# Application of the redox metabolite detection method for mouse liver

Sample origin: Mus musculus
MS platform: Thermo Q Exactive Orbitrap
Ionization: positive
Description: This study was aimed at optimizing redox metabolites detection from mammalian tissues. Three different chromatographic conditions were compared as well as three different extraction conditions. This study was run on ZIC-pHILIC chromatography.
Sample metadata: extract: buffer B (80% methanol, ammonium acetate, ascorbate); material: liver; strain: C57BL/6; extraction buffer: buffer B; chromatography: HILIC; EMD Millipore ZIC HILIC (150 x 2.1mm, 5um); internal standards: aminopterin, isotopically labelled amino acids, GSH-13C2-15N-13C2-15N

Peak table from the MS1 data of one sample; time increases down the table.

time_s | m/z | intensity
160 | 864.799 | 7.4e4
160 | 325.131 | 6.6e4
162 | 254.075 | 9.5e4
163 | 808.737 | 9.0e4
163 | 260.076 | 8.9e4
163 | 171.100 | 8.1e4
163 | 255.065 | 7.7e4
163 | 139.087 | 5.8e4
163 | 172.097 | 5.6e4
163 | 246.097 | 5.0e4
163 | 152.082 | 5.0e4
163 | 408.368 | 4.3e4
165 | 229.032 | 1.1e5
165 | 221.090 | 9.0e4
165 | 820.738 | 7.3e4
165 | 823.757 | 6.6e4
165 | 815.633 | 4.7e4
166 | 848.769 | 1.1e5
166 | 252.108 | 9.3e4
166 | 928.832 | 6.7e4
166 | 209.154 | 6.3e4
166 | 800.615 | 4.1e4
166 | 169.122 | 3.9e4
168 | 876.800 | 2.0e5
168 | 791.540 | 5.9e4
168 | 307.120 | 5.7e4
168 | 240.082 | 5.6e4
168 | 793.555 | 4.7e4
168 | 452.395 | 3.7e4
169 | 294.227 | 7.7e4
169 | 184.001 | 5.3e4
169 | 253.101 | 4.7e4
171 | 170.045 | 9.7e4
171 | 238.063 | 9.0e4
171 | 932.859 | 7.4e4
171 | 178.986 | 6.9e4
171 | 133.086 | 6.5e4
171 | 149.014 | 6.2e4
171 | 810.752 | 5.7e4
171 | 838.782 | 5.6e4
